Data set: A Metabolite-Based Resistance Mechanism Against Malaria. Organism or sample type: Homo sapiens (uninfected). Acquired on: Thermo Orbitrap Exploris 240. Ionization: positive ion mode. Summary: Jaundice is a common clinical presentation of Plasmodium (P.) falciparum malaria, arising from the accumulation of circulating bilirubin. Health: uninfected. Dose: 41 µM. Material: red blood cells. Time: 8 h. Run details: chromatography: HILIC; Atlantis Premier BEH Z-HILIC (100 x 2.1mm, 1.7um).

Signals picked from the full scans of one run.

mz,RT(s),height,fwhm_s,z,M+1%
538.010,712,5.0e4,10,-,-
822.695,712,4.5e4,18,-,-
198.123,712,4.3e4,10,-,-
194.117,713,4.2e5,19,-,-
482.091,713,4.0e5,7,1,16
88.075,713,2.5e5,228,-,-
273.988,713,8.7e4,10,-,-
233.066,713,7.2e4,9,-,-
520.038,713,7.0e4,7,-,-
486.104,713,6.9e4,7,-,-
349.043,713,6.9e4,6,-,-
132.076,713,6.6e4,7,-,-
178.008,713,4.9e4,12,-,-
539.008,713,4.5e4,9,-,-
232.961,714,8.1e4,10,-,-
349.040,714,5.8e4,12,-,-
205.081,715,6.5e4,6,-,-
343.233,716,4.9e4,13,-,-
336.140,717,1.5e5,8,-,-
130.159,718,3.7e5,17,-,-
249.108,718,1.5e5,7,1,13
335.063,720,1.1e5,37,-,-
425.196,723,9.5e4,28,1,18
175.144,724,4.8e5,6,1,7
113.107,724,3.5e5,12,-,-
504.123,724,1.1e5,9,1,17
194.117,725,3.9e5,13,-,-
110.071,725,1.6e5,8,-,-
441.191,725,1.0e5,9,1,22
274.103,725,8.8e4,6,-,-
200.040,725,6.8e4,11,-,-
157.073,725,5.7e4,7,-,-
115.088,726,2.1e5,7,-,-
254.993,726,1.5e5,9,-,-
258.001,726,1.2e5,10,-,-
161.093,726,8.3e4,7,-,-
184.078,726,7.3e4,8,-,-
258.999,726,7.3e4,10,-,-
259.997,726,5.0e4,9,-,-
264.022,726,4.8e4,10,-,-
471.183,726,4.3e4,8,-,-
163.094,726,4.2e4,6,-,-
178.058,727,1.8e5,7,-,-
111.055,727,6.1e4,11,-,-
261.013,727,5.6e4,9,-,-
83.060,729,1.7e5,6,-,-
189.153,729,1.2e5,7,-,-
260.196,729,6.7e4,7,-,-
76.039,730,1.7e5,81,-,-
189.164,730,1.6e5,7,-,-
189.152,730,5.2e4,7,-,-
130.086,732,1.8e5,11,-,-
606.083,732,8.3e4,21,-,-
130.159,733,3.8e5,7,-,-
189.166,733,1.3e5,6,-,-
189.168,733,4.2e4,7,-,-
73.791,734,5.9e4,7,-,-
118.086,735,3.9e5,14,-,-
657.372,735,7.3e4,12,1,39
194.117,736,3.7e5,25,-,-
686.097,737,3.6e5,8,1,23
73.791,737,1.8e5,6,-,-
708.079,737,7.4e4,7,1,25
656.881,737,6.6e4,18,-,-
132.102,738,2.7e5,16,-,-
702.071,738,5.6e4,8,-,-
721.033,738,5.6e4,7,1,37
720.035,738,4.8e4,7,-,-
263.052,740,9.6e4,15,-,-
657.873,740,6.1e4,18,-,-
452.133,744,4.7e4,6,-,-
586.336,744,4.4e4,14,2,83
205.154,745,1.0e5,13,-,-
300.062,745,7.0e4,7,-,-
621.855,746,6.6e4,14,2,53
247.178,746,5.4e4,7,-,-
242.635,746,5.6e4,7,-,-
852.138,746,5.2e4,7,-,-
213.639,746,4.2e4,9,-,-
161.128,753,7.3e4,7,-,-
274.103,754,7.1e4,7,-,-
191.066,754,4.8e4,14,-,-
184.985,757,4.2e5,93,-,-
188.175,766,1.5e5,7,1,12
167.012,768,3.9e5,348,-,-
194.117,769,3.6e5,11,-,-
243.157,769,2.0e5,10,2,25
841.333,771,4.8e4,3,-,-
234.181,771,4.7e4,24,-,-
103.123,775,8.7e4,192,-,-
129.138,776,5.6e4,56,-,-
399.144,778,2.7e5,7,1,16
345.105,778,5.0e4,6,-,-
495.101,779,4.2e4,6,-,-
118.086,780,4.7e5,39,-,-
70.065,781,1.6e5,5,-,-
194.117,782,4.4e5,18,-,-
301.097,782,5.2e4,10,-,-
890.822,782,4.4e4,5,-,-
779.608,783,1.5e5,5,-,-
